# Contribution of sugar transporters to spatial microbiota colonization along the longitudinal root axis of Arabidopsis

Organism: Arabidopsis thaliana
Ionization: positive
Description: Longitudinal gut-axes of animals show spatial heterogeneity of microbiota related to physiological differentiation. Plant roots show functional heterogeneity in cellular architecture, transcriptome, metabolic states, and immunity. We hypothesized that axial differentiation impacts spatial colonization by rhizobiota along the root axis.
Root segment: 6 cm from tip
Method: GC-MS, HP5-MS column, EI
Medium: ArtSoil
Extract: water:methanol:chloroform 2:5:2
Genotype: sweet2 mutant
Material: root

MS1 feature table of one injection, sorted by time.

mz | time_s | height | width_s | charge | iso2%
266.0 | 781 | 1.7e3 | 1 | - | -
92.9 | 781 | 1.6e3 | 3 | - | -
72.1 | 781 | 6.6e3 | 3 | - | -
236.0 | 781 | 3.4e3 | 2 | 1 | 21
85.0 | 781 | 3.2e3 | 3 | - | -
82.0 | 781 | 1.9e3 | 2 | - | -
272.1 | 782 | 4.5e3 | 2 | - | -
101.0 | 782 | 6.8e3 | 2 | - | -
273.0 | 782 | 2.3e3 | 2 | - | -
203.1 | 782 | 2.3e3 | 2 | - | -
159.0 | 782 | 1.8e3 | 2 | - | -
144.0 | 782 | 1.6e3 | 2 | - | -
103.0 | 782 | 1.3e4 | 2 | 1 | -
133.0 | 782 | 1.0e4 | 2 | - | -
117.0 | 782 | 7.8e3 | 2 | - | -
143.0 | 782 | 7.2e3 | 2 | - | -
142.1 | 782 | 4.7e3 | 1 | - | -
245.1 | 782 | 3.2e3 | 1 | - | -
81.0 | 782 | 3.2e3 | 2 | - | -
244.1 | 782 | 2.8e3 | 2 | - | -
231.1 | 782 | 2.1e3 | 2 | - | -
177.0 | 782 | 2.0e3 | 2 | - | -
175.0 | 782 | 2.0e3 | 4 | - | -
99.0 | 782 | 2.0e3 | 2 | - | -
243.1 | 782 | 8.8e3 | 1 | - | -
161.0 | 782 | 5.9e3 | 1 | 1 | 28
190.0 | 782 | 5.1e3 | 1 | - | -
155.0 | 782 | 4.6e3 | 2 | - | -
171.0 | 782 | 4.3e3 | 2 | - | -
116.0 | 782 | 3.9e3 | 2 | - | -
317.1 | 782 | 3.5e3 | 1 | 1 | -
169.1 | 782 | 2.1e3 | 2 | - | -
261.0 | 782 | 2.0e3 | 2 | - | -
145.0 | 782 | 1.9e3 | 2 | - | -
183.0 | 782 | 1.9e3 | 2 | - | -
118.9 | 782 | 1.7e3 | 2 | - | -
305.0 | 782 | 1.6e3 | 2 | - | -
118.0 | 782 | 1.6e3 | 2 | - | -
215.0 | 782 | 1.5e3 | 1 | - | -
260.1 | 783 | 4.4e3 | 2 | - | -
157.0 | 783 | 2.6e3 | 5 | - | -
332.1 | 783 | 2.1e3 | 2 | - | -
242.2 | 784 | 7.9e3 | 2 | - | -
221.1 | 785 | 9.0e3 | 2 | 1 | 15
207.0 | 785 | 4.9e3 | 2 | - | -
295.0 | 785 | 3.6e3 | 2 | - | -
281.0 | 785 | 2.6e3 | 2 | - | -
319.1 | 785 | 2.2e3 | 2 | - | -
369.1 | 785 | 1.9e3 | 1 | 1 | 28
341.0 | 785 | 1.8e3 | 2 | 1 | 28
203.0 | 785 | 1.7e3 | 3 | - | -
173.0 | 785 | 1.6e3 | 3 | - | -
191.1 | 786 | 3.4e3 | 2 | - | -
153.0 | 788 | 1.6e3 | 2 | - | -
197.1 | 788 | 8.1e3 | 6 | 1 | -
212.1 | 788 | 4.6e3 | 6 | 1 | -
416.2 | 791 | 2.4e3 | 1 | 1 | 22
430.1 | 792 | 1.8e3 | 2 | 1 | 25
299.0 | 793 | 1.9e3 | 1 | 1 | -
304.1 | 795 | 3.1e3 | 2 | - | -
214.0 | 795 | 1.6e3 | 2 | - | -
216.1 | 795 | 7.4e3 | 2 | - | -
134.0 | 795 | 5.3e3 | 3 | - | -
72.1 | 795 | 4.9e3 | 3 | - | -
100.0 | 795 | 4.5e3 | 3 | - | -
135.0 | 795 | 2.9e3 | 2 | - | -
139.0 | 795 | 2.7e3 | 2 | - | -
329.1 | 795 | 2.5e3 | 2 | - | -
211.1 | 795 | 2.4e3 | 2 | - | -
231.1 | 795 | 2.2e3 | 2 | - | -
159.0 | 795 | 2.1e3 | 2 | - | -
202.0 | 795 | 2.0e3 | 2 | - | -
157.0 | 795 | 1.3e4 | 2 | - | -
190.1 | 795 | 1.3e4 | 2 | - | -
229.1 | 795 | 1.3e4 | 2 | - | -
228.1 | 795 | 9.4e3 | 1 | - | -
126.0 | 795 | 6.7e3 | 2 | - | -
89.0 | 795 | 6.2e3 | 2 | - | -
188.1 | 795 | 4.3e3 | 2 | - | -
113.0 | 795 | 3.9e3 | 2 | - | -
115.0 | 795 | 3.7e3 | 2 | - | -
163.0 | 795 | 3.3e3 | 2 | 1 | -
158.0 | 795 | 2.9e3 | 2 | - | -
160.0 | 795 | 2.6e3 | 3 | - | -
145.0 | 795 | 2.6e3 | 2 | - | -
345.2 | 795 | 2.3e3 | 2 | - | -
114.0 | 795 | 2.0e3 | 2 | - | -
81.0 | 795 | 2.0e3 | 2 | - | -
301.1 | 795 | 1.9e3 | 2 | - | -
170.0 | 795 | 1.8e3 | 2 | - | -
419.1 | 795 | 1.6e3 | 2 | - | -
271.1 | 795 | 1.5e3 | 2 | - | -
306.1 | 796 | 6.4e3 | 2 | - | -
116.0 | 796 | 6.0e3 | 2 | - | -
422.2 | 796 | 5.8e3 | 2 | 1 | 23
291.1 | 796 | 5.6e3 | 2 | - | -
305.1 | 796 | 4.9e3 | 2 | - | -
175.0 | 796 | 4.9e3 | 3 | - | -
143.0 | 796 | 4.1e3 | 2 | - | -
230.1 | 796 | 3.9e3 | 2 | - | -
